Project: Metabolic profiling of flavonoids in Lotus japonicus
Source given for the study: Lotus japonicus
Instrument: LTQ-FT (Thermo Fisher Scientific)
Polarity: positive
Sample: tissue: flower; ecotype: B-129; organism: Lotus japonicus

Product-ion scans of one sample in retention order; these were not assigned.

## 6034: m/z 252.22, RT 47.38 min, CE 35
207.11 (100.0) 208.16 (9.0) 175.02 (8.1) 230.69 (4.9) 174.00 (4.7) 195.18 (3.8) 235.09 (3.4) 233.07 (3.0)
114.92 (2.7) 172.82 (2.1) 239.32 (2.0)

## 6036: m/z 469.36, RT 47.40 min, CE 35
450.98 (100.0) 450.32 (62.6) 289.01 (56.9) 425.22 (18.4) 432.15 (12.9) 309.22 (11.7) 235.22 (11.3) 290.07 (10.8)
423.09 (10.6) 459.22 (10.2) 453.02 (9.7) 422.20 (9.6) 451.88 (9.6) 447.17 (9.5) 443.25 (8.6) 387.39 (8.5)
187.15 (7.8) 382.25 (7.4) 426.78 (7.4) 445.11 (7.1) 372.22 (6.7) 424.15 (6.6) 306.16 (6.5) 297.08 (6.4)
389.34 (6.3) 433.24 (6.0) 203.03 (6.0) 380.83 (5.7)

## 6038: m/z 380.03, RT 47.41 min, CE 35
312.01 (100.0) 311.05 (39.0) 310.03 (26.0) 313.05 (12.5) 235.15 (10.5) 261.01 (2.3)

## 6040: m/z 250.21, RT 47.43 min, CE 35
173.01 (100.0) 114.99 (34.4) 117.10 (13.1) 173.98 (12.0) 174.98 (8.9) 230.99 (7.7) 101.06 (7.1) 116.16 (2.6)

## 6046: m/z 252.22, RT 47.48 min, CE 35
207.07 (100.0) 208.17 (7.9) 175.05 (6.2) 195.25 (4.4) 235.18 (3.6) 233.00 (3.1) 173.06 (2.9) 174.08 (2.7)
115.10 (2.6) 230.42 (2.4) 234.05 (2.3) 209.96 (2.2) 117.14 (2.1)

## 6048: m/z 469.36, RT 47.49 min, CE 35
450.89 (100.0) 289.07 (58.7) 451.96 (19.5) 290.01 (14.4) 450.23 (12.6) 306.12 (8.0) 458.80 (5.3) 235.26 (5.0)
442.93 (4.1) 271.02 (4.0) 425.08 (3.0) 203.17 (2.5) 433.27 (2.3) 307.19 (2.1) 449.41 (2.0) 387.65 (2.0)

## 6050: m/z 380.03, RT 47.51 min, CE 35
311.99 (100.0) 311.09 (58.4) 309.96 (15.4) 312.97 (11.8) 235.32 (6.4)

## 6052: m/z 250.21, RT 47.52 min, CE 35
173.00 (100.0) 114.98 (36.8) 174.12 (11.2) 117.01 (11.1) 175.05 (5.7) 101.05 (5.2) 230.89 (4.8) 115.98 (2.2)

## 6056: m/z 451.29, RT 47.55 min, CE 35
288.99 (100.0) 271.13 (31.3) 291.01 (22.9) 293.08 (10.9) 253.20 (5.6) 295.21 (3.9) 429.05 (3.3) 292.08 (3.2)
433.18 (2.9) 294.09 (2.8) 411.17 (2.6) 369.12 (2.6) 336.13 (2.3) 285.29 (2.2) 337.36 (2.2) 375.23 (2.1)

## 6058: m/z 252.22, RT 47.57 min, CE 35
207.09 (100.0) 175.07 (6.6) 208.17 (4.8) 173.14 (4.2) 195.15 (2.9) 174.15 (2.7) 114.94 (2.6) 117.02 (2.4)
235.19 (2.1)

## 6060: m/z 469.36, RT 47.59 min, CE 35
451.02 (100.0) 451.97 (45.2) 289.03 (34.6) 235.23 (31.8) 306.11 (25.6) 458.84 (25.5) 450.27 (23.0) 290.10 (21.6)
433.24 (16.5) 203.24 (15.4) 309.30 (9.5) 442.64 (9.2) 415.19 (8.6) 221.33 (8.1) 443.60 (7.9) 423.49 (7.3)
425.15 (7.3) 445.09 (6.8) 388.18 (6.4) 204.88 (6.2) 387.24 (5.5) 424.29 (5.5) 329.21 (5.3) 434.18 (5.1)
366.48 (5.1) 389.36 (4.8) 459.96 (4.8) 307.25 (4.7)

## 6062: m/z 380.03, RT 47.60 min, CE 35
311.98 (100.0) 311.01 (43.8) 309.95 (16.0) 312.95 (11.8) 235.32 (2.6)

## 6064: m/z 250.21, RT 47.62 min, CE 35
173.01 (100.0) 114.96 (32.8) 117.05 (13.1) 174.08 (12.5) 175.07 (7.7) 100.99 (6.1) 230.96 (5.0) 116.12 (4.4)

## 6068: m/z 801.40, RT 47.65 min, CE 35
783.35 (100.0) 639.34 (43.5) 782.58 (37.1) 621.26 (30.2) 765.20 (28.4) 477.25 (23.6) 603.13 (17.6) 459.31 (12.1)
747.17 (10.0) 585.53 (8.1) 773.34 (7.4) 784.34 (7.0) 638.16 (6.5) 679.08 (6.3) 742.02 (6.2) 663.37 (6.0)
766.56 (5.7) 754.98 (5.2) 495.32 (5.2) 567.45 (5.1) 739.56 (5.1) 763.90 (5.0) 625.21 (4.9) 490.35 (4.9)
555.14 (4.9) 769.19 (4.7) 714.31 (4.7) 441.38 (4.3)

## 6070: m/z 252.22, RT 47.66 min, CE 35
207.07 (100.0) 175.00 (9.1) 208.17 (6.7) 195.02 (3.9) 173.07 (3.2) 233.22 (3.0) 174.22 (3.0) 235.19 (3.0)
230.91 (2.9) 115.06 (2.7) 234.11 (2.7)

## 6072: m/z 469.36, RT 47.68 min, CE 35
451.03 (100.0) 235.24 (61.7) 458.76 (60.9) 443.12 (50.3) 451.89 (43.2) 433.18 (41.5) 450.05 (37.0) 425.15 (35.7)
459.90 (25.4) 426.46 (25.1) 381.11 (18.7) 309.18 (18.6) 289.11 (16.8) 311.35 (15.5) 439.23 (14.6) 389.30 (14.4)
421.93 (14.2) 380.08 (13.3) 452.97 (13.0) 415.12 (12.1) 203.25 (11.7) 344.84 (11.0) 387.41 (10.9) 427.36 (10.5)
431.69 (10.2) 406.96 (10.2) 338.96 (10.2) 340.71 (9.8)

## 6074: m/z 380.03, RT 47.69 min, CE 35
311.97 (100.0) 311.00 (42.0) 309.97 (13.6) 312.97 (11.8)

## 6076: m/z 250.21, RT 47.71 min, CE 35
172.98 (100.0) 115.01 (30.1) 117.06 (12.4) 174.00 (10.3) 174.99 (7.2) 230.98 (5.3) 100.96 (4.4) 116.04 (2.2)

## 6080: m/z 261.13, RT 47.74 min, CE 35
98.05 (100.0) 261.14 (37.0) 242.11 (29.5) 244.34 (16.3) 243.17 (10.7) 140.16 (9.3) 240.63 (9.0) 99.10 (7.1)
144.13 (7.0) 162.13 (4.5) 122.16 (4.4) 126.07 (4.3) 145.08 (4.1) 239.67 (3.9) 218.95 (3.8) 225.61 (3.7)
220.12 (2.6) 217.20 (2.5) 214.09 (2.4) 221.06 (2.3) 142.26 (2.3) 186.07 (2.1) 117.99 (2.0)

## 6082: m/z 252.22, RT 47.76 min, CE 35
207.08 (100.0) 208.11 (9.5) 175.23 (7.9) 173.16 (4.5) 233.10 (3.9) 174.41 (3.7) 235.14 (2.8) 115.03 (2.5)
234.04 (2.5) 195.19 (2.4) 116.95 (2.0)

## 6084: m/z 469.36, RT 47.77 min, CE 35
451.12 (100.0) 235.18 (91.9) 458.91 (63.1) 450.07 (62.3) 425.25 (58.1) 452.34 (36.0) 445.35 (35.4) 427.14 (27.1)
422.27 (24.5) 459.95 (24.3) 423.14 (23.5) 309.12 (22.9) 349.07 (22.5) 424.09 (20.8) 428.91 (19.4) 443.19 (18.5)
433.23 (18.0) 297.22 (17.8) 221.26 (17.3) 442.19 (16.5) 447.35 (16.4) 387.37 (16.1) 369.26 (16.0) 201.19 (14.6)
461.02 (14.6) 203.20 (14.0) 432.28 (13.7) 415.09 (13.5)

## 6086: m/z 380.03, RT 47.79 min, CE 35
311.99 (100.0) 311.12 (54.9) 310.02 (20.2) 313.08 (12.9)

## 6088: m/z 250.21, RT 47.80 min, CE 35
173.02 (100.0) 114.96 (32.1) 117.08 (11.2) 174.04 (11.0) 174.95 (7.6) 101.01 (6.6) 230.96 (5.2) 133.02 (2.1)

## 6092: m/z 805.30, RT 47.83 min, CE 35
527.17 (100.0) 323.12 (92.2) 757.11 (61.6) 775.11 (60.6) 509.07 (52.4) 557.11 (46.9) 601.06 (43.9) 311.15 (42.3)
539.25 (41.1) 583.13 (39.3) 787.16 (39.3) 365.20 (38.5) 447.08 (38.4) 419.11 (31.3) 345.25 (30.0) 401.27 (28.0)
353.22 (27.8) 541.21 (27.5) 569.24 (27.2) 335.23 (26.2) 325.27 (23.9) 389.24 (23.3) 547.17 (23.0) 340.95 (21.9)
738.98 (20.6) 759.36 (20.2) 558.99 (20.0) 637.11 (20.0)

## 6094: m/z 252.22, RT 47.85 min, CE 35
207.05 (100.0) 175.05 (9.7) 208.14 (8.4) 173.12 (4.1) 174.28 (3.8) 195.04 (3.3) 117.01 (2.6) 235.28 (2.6)
212.01 (2.0)

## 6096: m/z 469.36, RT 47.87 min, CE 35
459.13 (100.0) 451.15 (96.9) 450.07 (70.6) 235.12 (58.7) 427.21 (44.1) 452.18 (36.6) 453.30 (36.4) 297.15 (26.8)
443.20 (26.5) 423.10 (25.0) 308.87 (24.1) 422.41 (19.7) 382.23 (16.8) 439.44 (16.7) 307.18 (14.7) 425.05 (14.6)
424.12 (14.5) 413.31 (14.3) 431.83 (13.3) 369.74 (13.2) 409.29 (12.9) 440.33 (12.6) 203.20 (12.1) 390.85 (12.1)
444.00 (11.9) 357.03 (11.7) 305.76 (11.3) 331.16 (11.3)

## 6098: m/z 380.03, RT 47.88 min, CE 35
311.93 (100.0) 310.94 (39.2) 309.94 (16.9) 312.88 (10.1)

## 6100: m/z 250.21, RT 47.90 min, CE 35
172.94 (100.0) 115.00 (30.2) 117.12 (11.6) 174.05 (10.6) 175.10 (6.7) 230.99 (6.0) 101.01 (5.5) 116.14 (2.4)
133.06 (2.1)

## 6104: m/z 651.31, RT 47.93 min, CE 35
619.17 (100.0) 620.19 (30.7) 632.16 (18.1) 494.14 (10.0) 436.20 (8.6) 633.04 (5.5) 479.89 (4.9) 631.56 (4.4)
601.11 (4.3) 437.26 (2.5) 495.14 (2.4)

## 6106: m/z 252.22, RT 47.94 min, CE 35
207.07 (100.0) 208.06 (7.1) 175.06 (6.2) 174.23 (4.5) 173.03 (4.2) 233.16 (4.0) 195.05 (3.6) 117.08 (2.5)

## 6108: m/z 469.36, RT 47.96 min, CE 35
235.22 (100.0) 459.24 (74.7) 452.05 (66.3) 451.01 (56.2) 443.19 (44.5) 309.29 (36.2) 450.16 (33.1) 453.10 (32.6)
425.17 (32.1) 432.62 (31.5) 308.40 (30.6) 427.15 (29.1) 305.07 (29.1) 458.51 (27.4) 423.94 (25.8) 431.74 (25.1)
460.12 (24.9) 406.86 (21.5) 368.87 (20.9) 345.22 (19.3) 429.21 (19.3) 382.25 (19.1) 303.16 (18.3) 440.10 (17.5)
362.00 (17.3) 423.09 (17.1) 259.40 (16.3) 297.04 (16.0)

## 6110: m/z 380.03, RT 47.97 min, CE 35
311.95 (100.0) 310.98 (42.2) 309.99 (17.5) 312.99 (14.4)

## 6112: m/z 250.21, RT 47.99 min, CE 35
173.00 (100.0) 114.97 (30.4) 174.04 (12.0) 117.04 (10.5) 175.05 (7.5) 101.04 (6.1) 230.99 (5.4) 116.08 (2.4)

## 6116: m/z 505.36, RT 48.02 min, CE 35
461.30 (100.0) 463.23 (86.4) 271.25 (49.4) 487.08 (42.2) 469.04 (29.6) 486.07 (29.5) 416.32 (27.1) 458.06 (24.3)
462.18 (23.1) 460.23 (21.0) 343.08 (20.9) 459.20 (20.0) 451.00 (19.5) 438.21 (15.9) 203.18 (15.5) 488.17 (14.8)
455.77 (12.4) 417.26 (12.3) 441.28 (12.1) 328.24 (12.1) 444.67 (11.5) 480.78 (11.4) 418.30 (11.1) 474.44 (10.6)
421.19 (10.3) 464.10 (9.5) 482.33 (9.5) 414.90 (9.4)

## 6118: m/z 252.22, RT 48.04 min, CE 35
207.06 (100.0) 208.11 (8.0) 175.13 (5.9) 173.08 (3.8) 195.15 (3.4) 232.98 (3.2) 173.98 (2.9) 235.16 (2.7)
210.91 (2.3) 117.10 (2.2)

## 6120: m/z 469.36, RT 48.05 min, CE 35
309.21 (100.0) 235.23 (75.4) 451.16 (67.1) 452.18 (32.8) 425.20 (29.7) 450.07 (28.3) 308.09 (28.1) 453.25 (26.7)
433.15 (26.6) 424.24 (20.8) 426.74 (19.9) 345.12 (19.7) 459.13 (19.4) 386.97 (19.2) 423.07 (13.8) 413.19 (13.6)
389.35 (13.3) 429.04 (12.9) 320.21 (12.5) 432.42 (12.0) 205.12 (12.0) 460.82 (11.4) 428.24 (10.9) 368.45 (10.7)
329.17 (10.3) 427.45 (9.9) 443.81 (9.9) 349.38 (9.9)

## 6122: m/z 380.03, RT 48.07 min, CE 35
311.94 (100.0) 310.94 (44.9) 309.99 (18.6) 313.01 (14.9)

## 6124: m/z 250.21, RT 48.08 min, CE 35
173.05 (100.0) 114.96 (33.5) 174.03 (12.1) 116.99 (11.6) 174.94 (7.2) 230.88 (5.8) 100.97 (4.3) 115.98 (2.5)

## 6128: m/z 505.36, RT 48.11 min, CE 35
343.08 (100.0) 461.17 (50.0) 271.16 (39.9) 342.11 (38.9) 325.13 (34.4) 487.12 (32.5) 344.10 (20.4) 324.00 (17.9)
462.13 (16.2) 463.21 (14.5) 385.18 (13.4) 416.39 (11.4) 488.14 (9.2) 459.14 (9.0) 485.91 (8.4) 469.16 (8.3)
481.05 (5.9) 257.13 (5.7) 419.13 (5.6) 289.11 (5.5) 415.36 (5.3) 489.12 (4.7) 495.05 (4.6) 328.51 (4.5)
460.17 (4.3) 451.23 (4.3) 386.24 (4.2) 202.99 (3.9)

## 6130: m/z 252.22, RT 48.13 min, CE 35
207.06 (100.0) 175.12 (10.4) 208.05 (6.6) 173.03 (4.2) 174.05 (4.0) 235.25 (2.6) 195.19 (2.4) 232.94 (2.4)

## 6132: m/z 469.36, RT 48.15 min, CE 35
451.15 (100.0) 309.18 (84.3) 235.15 (75.3) 433.15 (30.7) 452.11 (26.4) 423.19 (23.0) 205.26 (22.2) 450.10 (21.1)
203.24 (19.7) 454.42 (17.0) 458.74 (17.0) 221.25 (16.9) 427.10 (16.2) 425.25 (16.1) 432.43 (15.4) 308.39 (14.8)
311.10 (13.7) 453.07 (13.0) 389.35 (12.9) 372.27 (12.4) 328.92 (12.1) 421.02 (12.1) 415.21 (11.4) 447.11 (11.2)
259.18 (11.0) 459.59 (10.7) 390.50 (10.0) 424.00 (9.7)

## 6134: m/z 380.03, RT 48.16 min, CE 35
311.96 (100.0) 310.97 (42.2) 309.98 (20.1) 313.00 (13.7)

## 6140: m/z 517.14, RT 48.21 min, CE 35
269.14 (100.0) 270.18 (17.3) 353.08 (4.5) 355.24 (2.8)

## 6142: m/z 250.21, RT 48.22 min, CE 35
173.03 (100.0) 114.96 (30.4) 174.04 (12.2) 174.95 (9.8) 117.07 (9.3) 230.86 (5.2) 101.04 (4.9) 115.95 (2.6)

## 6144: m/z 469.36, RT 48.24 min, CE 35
451.25 (100.0) 235.25 (82.7) 450.44 (60.1) 452.16 (40.8) 425.16 (37.4) 309.25 (34.4) 426.96 (29.7) 379.12 (25.2)
423.00 (23.5) 311.16 (23.2) 433.11 (23.0) 203.16 (21.5) 459.18 (21.1) 429.22 (19.9) 289.01 (19.7) 449.31 (19.0)
205.26 (17.0) 421.72 (17.0) 427.90 (16.9) 303.23 (15.9) 237.14 (14.9) 453.16 (14.7) 372.22 (14.0) 297.32 (13.8)
394.61 (13.4) 413.17 (11.9) 432.07 (11.8) 424.18 (11.7)

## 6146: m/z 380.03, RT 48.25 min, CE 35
311.92 (100.0) 310.95 (40.9) 309.95 (16.5) 312.90 (12.1)

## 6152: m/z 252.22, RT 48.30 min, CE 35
207.07 (100.0) 175.13 (8.3) 208.15 (5.7) 173.06 (4.7) 235.22 (3.4) 174.11 (3.3) 195.14 (3.3) 233.04 (3.0)

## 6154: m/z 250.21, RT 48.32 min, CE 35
172.98 (100.0) 114.96 (29.9) 117.05 (12.4) 174.04 (12.0) 231.01 (6.7) 175.00 (6.2) 101.02 (5.4) 115.96 (2.7)

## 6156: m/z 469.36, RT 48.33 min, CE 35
235.32 (100.0) 451.16 (86.9) 450.07 (59.9) 452.16 (40.9) 424.42 (40.7) 453.23 (37.8) 425.30 (33.7) 459.22 (33.6)
427.08 (29.0) 428.99 (23.9) 382.29 (22.0) 307.25 (21.7) 372.24 (19.7) 426.23 (18.8) 309.09 (17.7) 408.68 (17.4)
395.12 (17.4) 405.65 (16.8) 430.93 (16.7) 428.04 (15.8) 289.29 (15.1) 423.13 (14.7) 200.95 (13.8) 338.64 (13.8)
378.47 (13.7) 434.20 (13.4) 297.15 (13.1) 387.92 (12.6)

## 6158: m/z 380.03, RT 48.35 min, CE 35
311.96 (100.0) 310.96 (41.0) 309.99 (18.8) 312.97 (10.1)

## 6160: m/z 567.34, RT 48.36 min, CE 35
548.97 (100.0) 301.07 (93.5) 531.03 (58.5) 283.22 (29.4) 530.41 (24.2) 513.03 (24.1) 548.31 (17.6) 318.99 (16.1)
487.10 (10.6) 247.30 (9.8) 265.26 (7.3) 469.16 (7.3) 526.70 (6.0) 368.40 (5.7) 405.16 (5.4) 373.28 (5.2)
387.01 (4.7) 495.07 (4.6) 550.03 (4.5) 404.13 (4.2) 512.14 (3.9) 520.60 (3.8) 504.87 (3.8) 547.39 (3.8)
474.31 (3.6) 486.19 (3.5) 524.32 (3.4) 521.65 (3.3)
